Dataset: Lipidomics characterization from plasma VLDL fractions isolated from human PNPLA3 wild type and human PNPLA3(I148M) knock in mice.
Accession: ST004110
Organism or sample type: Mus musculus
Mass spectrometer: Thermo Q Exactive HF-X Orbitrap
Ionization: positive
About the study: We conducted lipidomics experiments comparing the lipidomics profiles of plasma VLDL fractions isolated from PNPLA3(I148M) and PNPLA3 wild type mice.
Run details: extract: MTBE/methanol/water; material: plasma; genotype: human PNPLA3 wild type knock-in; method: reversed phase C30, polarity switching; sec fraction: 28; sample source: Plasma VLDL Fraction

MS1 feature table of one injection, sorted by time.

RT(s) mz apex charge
1314 239.080 1.7e5 -
1314 395.368 9.2e5 1
1314 1005.858 7.5e5 -
1314 215.114 5.1e5 -
1314 733.589 3.9e5 1
1314 339.139 3.0e5 -
1314 979.852 1.8e5 -
1315 218.133 4.5e5 -
1316 910.823 3.6e5 -
1316 918.842 2.5e5 -
1317 860.807 1.1e6 -
1317 333.300 7.8e5 -
1317 439.382 5.1e5 -
1318 664.458 1.1e6 -
1318 319.173 6.3e5 -
1319 299.273 1.2e6 -
1319 224.785 1.2e6 -
1319 683.658 6.0e5 -
1320 255.210 1.0e6 -
1320 207.211 1.0e6 -
1320 377.326 7.9e5 -
1320 746.645 7.9e5 -
1320 367.325 7.8e5 -
1320 690.290 7.5e5 -
1320 723.513 6.8e5 -
1320 369.610 6.2e5 -
1320 269.172 5.0e5 -
1320 300.201 4.2e5 -
1320 241.096 3.7e5 -
1321 327.304 1.2e6 -
1321 690.950 9.2e5 -
1321 235.242 8.7e5 -
1321 681.484 8.6e5 -
1321 241.195 8.4e5 -
1321 271.242 7.1e5 -
1321 213.196 6.4e5 -
1321 686.657 6.0e5 -
1321 437.361 5.8e5 -
1321 249.257 5.8e5 -
1321 369.089 5.3e5 -
1321 231.211 5.1e5 -
1321 834.791 1.1e6 1
1321 667.614 8.3e5 -
1321 711.548 7.8e5 -
1321 207.124 4.7e5 -
1321 231.093 4.7e5 -
1322 331.112 6.4e5 -
1322 496.421 5.8e5 -
1323 226.180 9.7e5 -
1323 278.269 5.0e5 -
1323 350.298 4.7e5 -
1323 354.336 4.7e5 -
1323 231.145 2.9e5 -
1324 352.321 7.0e5 -
1324 967.881 5.3e5 -
1324 392.288 5.2e5 -
1324 203.139 4.2e5 -
1324 505.509 3.2e5 -
1325 231.159 5.4e5 -
1325 886.823 4.8e5 -
1325 381.352 4.6e5 -
1325 226.191 3.9e5 -
1325 362.151 3.8e5 -
1325 261.132 3.7e5 -
1325 221.140 3.4e5 -
1325 294.155 3.2e5 -
1325 645.666 2.8e5 -
1325 212.149 2.5e5 -
1325 235.130 2.4e5 -
1325 214.217 2.3e5 -
1325 254.161 2.0e5 -
1325 241.202 1.7e5 -
1326 956.865 1.0e6 1
1326 909.789 3.4e5 -
1326 1001.892 2.3e5 -
1326 231.135 2.1e5 -
1326 263.149 1.9e5 -
1326 280.176 1.9e5 -
1327 928.833 7.7e5 1
1327 975.870 5.9e5 1
1327 786.686 2.8e5 -
1327 204.117 2.6e5 -
1327 715.623 2.5e5 -
1327 556.442 2.3e5 -
1327 791.690 2.1e5 -
1327 261.066 2.1e5 -
1327 255.085 2.0e5 -
1327 589.603 1.9e5 -
1328 936.841 5.8e5 1
1328 721.586 5.7e5 1
1328 775.671 3.8e5 -
1328 949.855 5.3e5 1
1328 246.128 4.6e5 -
1328 359.167 3.7e5 -
1328 232.112 3.4e5 -
1328 223.117 2.8e5 -
1328 315.178 2.5e5 -
1328 307.249 1.9e5 -
1328 770.692 1.8e5 -
1328 262.050 1.7e5 -
